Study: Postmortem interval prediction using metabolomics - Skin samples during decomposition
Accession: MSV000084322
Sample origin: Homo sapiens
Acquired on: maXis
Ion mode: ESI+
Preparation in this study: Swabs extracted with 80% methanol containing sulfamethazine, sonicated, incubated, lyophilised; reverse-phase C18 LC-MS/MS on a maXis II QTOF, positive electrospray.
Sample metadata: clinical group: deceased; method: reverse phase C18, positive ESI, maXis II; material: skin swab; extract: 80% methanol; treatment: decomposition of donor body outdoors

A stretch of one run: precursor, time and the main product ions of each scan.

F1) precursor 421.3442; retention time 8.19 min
# MZ	rel. int.
119.0805	0.13
147.1191	0.09
161.1322	0.11
163.1408	0.10
173.1546	0.13
177.1178	0.15
178.1662	0.10
180.9875	0.10
189.1630	0.13
201.1663	0.11
202.1633	0.15
255.2062	0.12
283.2197	0.14
352.3024	0.19
367.1944	0.16
401.1700	0.11
405.2950	0.11
421.3491	1.00

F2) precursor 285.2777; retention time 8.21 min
# MZ	rel. int.
103.0799	0.09
135.1160	0.13
171.0287	0.03
247.2283	0.09
277.9487	0.03
285.2742	1.00

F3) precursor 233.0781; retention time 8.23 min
# MZ	rel. int.
232.2151	0.04
233.0356	0.15
233.0803	1.00
233.2556	0.07
233.2931	0.04

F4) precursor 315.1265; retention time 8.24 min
# MZ	rel. int.
105.0311	0.16
149.0107	0.08
149.0259	0.11
149.0601	1.00
150.0605	0.21
151.0660	0.13
207.1468	0.07
268.0858	0.09
295.2343	0.10
313.1342	0.06
313.2581	0.06
313.3078	0.05

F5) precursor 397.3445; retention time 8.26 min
# MZ	rel. int.
95.0867	0.84
98.0990	0.45
107.0789	0.50
111.1230	0.67
123.1196	0.85
134.1031	0.50
147.0968	0.41
157.1228	0.45
159.1182	0.39
161.1284	1.00
177.1588	0.35
189.1649	0.36
203.1734	0.75
259.1482	0.34
259.1832	0.35
272.9861	0.50
395.3173	0.40
395.3568	0.43

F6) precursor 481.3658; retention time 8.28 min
# MZ	rel. int.
124.1135	0.08
134.9656	0.09
169.0476	0.07
228.1647	0.05
255.2306	0.08
283.2389	0.06
299.2708	0.10
363.2413	0.05
428.2651	0.04
441.3181	0.05
447.3554	0.04
461.4005	0.05
462.3961	0.07
465.3718	0.06
479.2515	0.06
479.3307	0.23
479.3628	0.12
481.3635	1.00

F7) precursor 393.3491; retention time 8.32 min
# MZ	rel. int.
111.1191	0.79
139.1284	0.82
139.1511	0.98
145.0948	0.71
157.0828	0.56
159.1214	0.61
163.1457	1.00
235.1455	0.60
239.2508	0.54
253.1483	0.65
255.2052	0.70
257.2281	0.52
270.2396	0.64
275.2816	0.54
295.2341	0.69
309.2445	0.55
353.3268	0.55
373.2254	0.62

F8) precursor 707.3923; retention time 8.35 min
# MZ	rel. int.
99.0743	0.07
117.0940	0.15
175.1303	0.13
233.1737	0.09
251.1884	0.08
262.1809	0.09
287.0240	0.09
291.2103	0.16
365.0876	0.07
365.1388	0.17
366.1294	0.08
425.3078	0.09
631.3295	0.11
651.3345	0.22
704.4449	0.07
705.3823	0.07
705.4743	0.10
707.4018	1.00

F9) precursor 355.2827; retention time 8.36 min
# MZ	rel. int.
177.1672	0.14
181.0942	0.18
199.0931	0.10
218.1886	0.19
222.0410	0.24
241.2014	0.19
277.2827	0.18
312.3087	0.05
312.3334	0.12
313.3147	0.13
353.2575	0.09
353.2915	0.13
355.2775	1.00

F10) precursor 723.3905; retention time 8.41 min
# MZ	rel. int.
124.0478	0.25
149.0564	0.31
215.1453	0.26
262.1889	0.28
293.1582	0.23
331.1714	0.25
333.0103	0.25
337.0930	1.00
337.1201	0.66
359.2689	0.26
376.1858	0.26
405.1823	0.27
481.1215	0.28
541.2116	0.23
549.4479	0.24
621.4015	0.28
686.5889	0.28
723.3918	0.52

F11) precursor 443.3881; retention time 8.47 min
# MZ	rel. int.
95.0832	0.42
107.0826	0.23
109.0979	0.26
110.1030	0.23
111.1173	0.39
147.1147	0.38
175.1500	0.32
205.1662	0.23
219.1794	0.23
231.2189	0.29
233.0852	0.27
257.2226	0.24
271.2434	0.40
407.3758	0.30
425.3747	0.71
426.3699	0.23
441.3657	0.24
443.3824	1.00

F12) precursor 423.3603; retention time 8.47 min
# MZ	rel. int.
95.0835	0.45
97.1017	0.51
107.0844	0.50
123.1174	0.39
171.1078	0.41
179.1207	0.39
180.9824	0.38
187.1502	0.40
191.1646	0.39
203.1794	0.41
227.1405	0.38
257.2010	0.64
270.2255	0.39
285.1431	0.39
293.1042	0.37
327.2661	1.00
367.1917	0.82
421.3348	0.66

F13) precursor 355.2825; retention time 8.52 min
# MZ	rel. int.
222.0433	0.34
305.2555	0.20
313.0669	0.24
313.3338	0.21
333.7305	0.08
355.2849	1.00

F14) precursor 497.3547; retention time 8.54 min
# MZ	rel. int.
121.1023	0.19
149.1371	0.26
165.1275	0.32
188.1003	0.19
253.2217	0.28
267.1675	0.22
281.2529	0.17
309.2085	0.27
346.2836	0.16
357.2593	0.30
399.1943	0.17
402.3905	0.18
422.3554	0.16
494.5586	0.21
495.0500	0.15
495.3633	0.34
495.4042	0.30
497.3614	1.00

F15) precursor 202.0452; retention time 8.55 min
# MZ	rel. int.
171.9735	0.16
183.1485	0.09
202.0483	1.00

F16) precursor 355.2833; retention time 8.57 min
# MZ	rel. int.
84.0887	0.95
111.1138	0.84
139.0550	0.32
165.0893	0.58
222.0388	0.72
225.0713	1.00
231.0741	0.79
236.8220	0.32
265.0565	1.00
269.9849	0.32
331.2826	0.81
332.8687	0.84

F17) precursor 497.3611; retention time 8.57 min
# MZ	rel. int.
178.1696	0.86
195.1039	0.86
196.0987	0.65
213.1133	0.76
217.8624	0.65
245.2268	0.81
249.1390	0.85
281.2453	0.62
298.2206	0.84
337.0852	0.62
355.2505	0.65
380.2857	0.72
437.3828	0.82
468.3399	0.64
468.3795	0.77
485.2549	0.88
495.3266	0.68
495.4149	1.00

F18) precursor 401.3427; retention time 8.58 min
# MZ	rel. int.
111.1144	0.87
121.1001	0.81
163.0649	0.44
163.1398	0.61
189.1522	0.39
201.1609	0.37
259.2427	0.32
271.2162	0.38
273.2556	0.39
275.2718	0.85
276.2816	0.65
329.3411	0.55
383.3227	0.63
398.2792	0.27
399.2167	0.38
399.2715	0.41
399.3012	1.00
399.3631	0.84

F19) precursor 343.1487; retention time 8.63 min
# MZ	rel. int.
93.0705	0.07
105.0083	0.13
105.0335	0.28
157.1943	0.04
163.0711	1.00
164.0732	0.29
319.7385	0.04
341.2673	0.11

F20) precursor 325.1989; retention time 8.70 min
# MZ	rel. int.
123.1114	0.07
249.1364	0.03
269.1302	0.04
289.1542	0.02
290.1857	0.04
318.9197	0.02
323.1764	0.03
325.1979	1.00

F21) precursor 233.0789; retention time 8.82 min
# MZ	rel. int.
180.7981	0.55
203.0673	0.73
217.1592	1.00
220.0196	0.55

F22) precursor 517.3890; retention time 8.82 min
# MZ	rel. int.
109.0923	0.16
133.1019	0.16
153.1241	0.17
159.1022	0.16
169.0914	0.11
191.1299	0.16
195.1414	0.32
233.0523	0.23
233.1171	0.82
235.1277	1.00
236.1291	0.25
243.1672	0.15
259.1738	0.15
261.1477	0.12
279.2079	0.12
514.4180	0.14
515.3713	0.39
515.4509	0.12

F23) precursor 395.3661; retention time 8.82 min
# MZ	rel. int.
95.0858	0.29
117.0533	0.22
131.0809	0.17
166.1146	0.20
169.0937	0.22
185.1354	0.20
211.1237	0.14
213.1736	0.23
247.2475	0.24
249.2482	0.23
284.2577	0.16
297.2399	0.15
302.2866	0.16
315.2876	0.18
377.3247	0.23
393.2155	0.20
393.3210	0.38
395.3662	1.00

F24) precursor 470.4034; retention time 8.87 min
# MZ	rel. int.
148.1245	0.11
149.0877	0.09
150.1056	0.09
158.1081	0.11
161.0845	0.11
188.0470	0.09
193.1590	0.11
285.2172	0.10
287.2717	0.10
303.2977	0.22
351.3130	0.09
411.3643	0.21
429.3715	1.00
430.3075	0.09
430.3716	0.66
431.3770	0.11
447.3326	0.11
447.3807	0.14

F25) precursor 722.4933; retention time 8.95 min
# MZ	rel. int.
383.1422	0.23
384.1419	0.16
439.2099	0.37
440.2080	0.21
495.2674	0.72
496.2319	0.16
496.2755	0.20
551.3307	0.64
552.3347	0.15
607.3982	0.35
608.3660	0.16
608.4089	0.19
663.3721	0.20
663.4561	1.00
664.4466	0.33
665.4182	0.21
685.4177	0.26
685.4451	0.26

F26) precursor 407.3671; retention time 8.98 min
# MZ	rel. int.
93.0737	0.19
173.1304	0.21
179.1879	0.13
191.1714	0.14
203.1705	0.27
213.1625	0.16
217.1670	0.26
217.2039	0.15
218.1960	0.14
221.1479	0.19
223.1368	0.25
255.2151	0.14
265.0508	0.17
275.2704	0.16
299.2737	0.13
389.3446	0.12
405.2686	0.16
407.3616	1.00

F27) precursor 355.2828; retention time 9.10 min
# MZ	rel. int.
163.0738	0.09
167.0932	0.03
211.1049	0.06
222.0470	0.07
312.7764	0.07
353.0864	0.05
353.2667	0.10
353.3143	0.09
353.3675	0.05
355.2799	1.00

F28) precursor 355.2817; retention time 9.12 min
# MZ	rel. int.
277.1770	0.05
293.1479	0.05
325.3687	0.06
351.4333	0.03
353.2011	0.07
355.2768	1.00

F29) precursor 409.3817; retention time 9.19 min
# MZ	rel. int.
159.1146	0.41
163.1474	0.40
173.1338	0.42
174.1063	0.48
177.1631	0.87
191.1703	0.46
215.1816	0.43
231.1855	0.44
231.2119	0.42
233.2296	0.75
257.2302	1.00
259.2348	0.48
260.2421	0.40
285.2619	0.63
287.2717	0.77
301.2908	0.52
340.3056	0.45
353.3089	0.56

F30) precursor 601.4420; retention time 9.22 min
# MZ	rel. int.
178.9879	0.24
261.1726	0.19
279.1973	0.31
317.1761	0.80
318.1729	0.38
319.1701	0.51
319.1900	0.80
320.1767	0.36
365.1419	0.48
366.1436	0.33
394.3569	0.22
397.3826	0.19
411.3558	0.36
412.3420	0.28
598.3911	0.21
598.4726	0.27
599.4441	0.39
601.4421	1.00
